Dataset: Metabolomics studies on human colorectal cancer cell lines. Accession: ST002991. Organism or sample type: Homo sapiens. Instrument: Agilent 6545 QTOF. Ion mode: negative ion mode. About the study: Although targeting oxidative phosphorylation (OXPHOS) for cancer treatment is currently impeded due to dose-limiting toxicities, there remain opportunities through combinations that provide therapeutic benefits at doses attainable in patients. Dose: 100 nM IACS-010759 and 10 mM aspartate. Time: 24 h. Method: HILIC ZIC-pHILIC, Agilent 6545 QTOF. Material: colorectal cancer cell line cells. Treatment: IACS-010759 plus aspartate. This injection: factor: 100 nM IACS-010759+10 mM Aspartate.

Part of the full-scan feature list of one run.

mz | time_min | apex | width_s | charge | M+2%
137.035 | 7.52 | 3.4e3 | 19 | - | -
250.980 | 7.52 | 2.4e3 | 11 | - | -
373.082 | 7.54 | 3.1e3 | 49 | - | -
331.001 | 7.54 | 2.4e3 | 22 | - | -
96.978 | 7.55 | 2.1e3 | 23 | - | -
444.996 | 7.56 | 3.5e3 | 12 | - | -
391.093 | 7.56 | 2.2e3 | 29 | - | -
233.039 | 7.58 | 2.1e3 | 45 | - | -
188.939 | 7.58 | 2.1e3 | 11 | - | -
163.988 | 7.61 | 2.4e3 | 37 | - | -
177.023 | 7.63 | 3.5e3 | 23 | - | -
344.063 | 7.63 | 2.1e3 | 23 | - | -
188.035 | 7.64 | 6.3e3 | 55 | - | -
325.205 | 7.64 | 4.9e3 | 74 | - | -
133.991 | 7.66 | 1.1e4 | 19 | - | -
134.006 | 7.66 | 5.3e3 | 21 | - | -
416.111 | 7.66 | 3.4e3 | 26 | - | -
436.110 | 7.66 | 3.0e3 | 14 | - | -
112.028 | 7.68 | 3.4e3 | 66 | - | -
60.994 | 7.68 | 2.1e3 | 118 | - | -
251.103 | 7.69 | 2.3e3 | 16 | - | -
144.045 | 7.70 | 3.9e3 | 34 | - | -
189.038 | 7.72 | 2.5e3 | 5 | - | -
293.196 | 7.72 | 2.1e3 | 23 | - | -
344.044 | 7.73 | 3.0e3 | 4 | - | -
112.015 | 7.76 | 6.6e3 | 66 | - | -
394.997 | 7.78 | 3.4e3 | 10 | - | -
560.900 | 7.79 | 6.7e3 | 4 | - | -
188.051 | 7.79 | 4.0e3 | 36 | - | -
347.104 | 7.79 | 2.1e3 | 38 | - | -
444.995 | 7.82 | 3.2e3 | 7 | - | -
350.018 | 7.85 | 2.1e3 | 16 | - | -
302.927 | 7.86 | 2.1e3 | 111 | - | -
150.056 | 7.87 | 2.8e3 | 19 | - | -
258.941 | 7.88 | 2.8e3 | 26 | - | -
80.965 | 7.88 | 2.1e3 | 27 | - | -
352.098 | 7.90 | 6.2e3 | 28 | - | -
430.973 | 7.90 | 2.4e3 | 95 | - | -
168.082 | 7.91 | 6.0e3 | 20 | - | -
295.003 | 7.93 | 2.3e3 | 22 | - | -
120.053 | 7.94 | 5.1e3 | 22 | - | -
187.109 | 7.95 | 3.3e3 | 28 | - | -
189.034 | 7.95 | 2.5e3 | 22 | - | -
250.976 | 7.96 | 2.6e3 | 20 | - | -
494.994 | 7.97 | 3.3e3 | 4 | - | -
298.913 | 7.97 | 2.4e3 | 116 | - | -
169.098 | 8.00 | 2.3e3 | 74 | - | -
247.457 | 8.04 | 3.5e3 | 6 | - | -
281.003 | 8.05 | 3.4e3 | 38 | - | -
331.000 | 8.05 | 2.3e3 | 15 | - | -
253.018 | 8.05 | 2.2e3 | 30 | - | -
172.974 | 8.07 | 2.6e3 | 11 | - | -
344.041 | 8.09 | 4.5e3 | 91 | - | -
394.998 | 8.09 | 3.9e3 | 39 | - | -
81.046 | 8.09 | 2.1e3 | 24 | - | -
342.045 | 8.09 | 2.1e3 | 4 | - | -
122.982 | 8.09 | 2.1e3 | 30 | - | -
444.996 | 8.10 | 3.4e3 | 9 | - | -
336.897 | 8.13 | 2.6e3 | 106 | - | -
204.066 | 8.13 | 2.5e3 | 18 | - | -
258.940 | 8.14 | 2.8e3 | 39 | - | -
252.034 | 8.16 | 6.6e3 | 211 | - | -
436.087 | 8.16 | 5.7e3 | 54 | - | -
416.111 | 8.18 | 4.3e3 | 21 | - | -
471.966 | 8.18 | 2.7e3 | 25 | - | -
436.109 | 8.19 | 3.2e3 | 7 | - | -
192.050 | 8.22 | 3.3e3 | 53 | - | -
599.155 | 8.22 | 2.4e3 | 225 | - | -
192.034 | 8.23 | 6.4e3 | 51 | - | -
281.119 | 8.26 | 3.3e3 | 7 | - | -
373.088 | 8.26 | 2.8e3 | 5 | - | -
250.977 | 8.26 | 2.7e3 | 39 | - | -
594.989 | 8.26 | 2.2e3 | 8 | - | -
353.099 | 8.26 | 2.1e3 | 7 | - | -
418.099 | 8.28 | 3.9e3 | 7 | - | -
162.023 | 8.28 | 3.0e3 | 23 | - | -
331.002 | 8.29 | 2.1e3 | 5 | - | -
164.999 | 8.29 | 2.1e3 | 28 | - | -
252.106 | 8.32 | 3.6e3 | 26 | - | -
297.172 | 8.32 | 2.4e3 | 34 | - | -
494.994 | 8.34 | 3.2e3 | 7 | - | -
312.171 | 8.34 | 2.6e3 | 172 | - | -
267.160 | 8.34 | 2.6e3 | 31 | - | -
217.119 | 8.35 | 2.6e3 | 72 | - | -
560.900 | 8.36 | 6.8e3 | 8 | - | -
252.087 | 8.36 | 6.6e3 | 26 | - | -
247.449 | 8.36 | 3.8e3 | 4 | - | -
323.079 | 8.37 | 2.3e3 | 11 | - | -
416.112 | 8.38 | 4.3e3 | 9 | - | -
281.003 | 8.40 | 3.0e3 | 11 | - | -
331.000 | 8.40 | 2.7e3 | 6 | - | -
347.103 | 8.40 | 2.3e3 | 56 | - | -
444.997 | 8.45 | 3.5e3 | 21 | - | -
494.992 | 8.45 | 2.6e3 | 4 | - | -
295.003 | 8.46 | 2.3e3 | 40 | - | -
544.991 | 8.48 | 2.8e3 | 15 | - | -
293.197 | 8.49 | 2.4e3 | 47 | - | -
189.033 | 8.52 | 2.8e3 | 38 | - | -
436.110 | 8.53 | 3.4e3 | 18 | - | -
471.966 | 8.53 | 2.9e3 | 14 | - | -
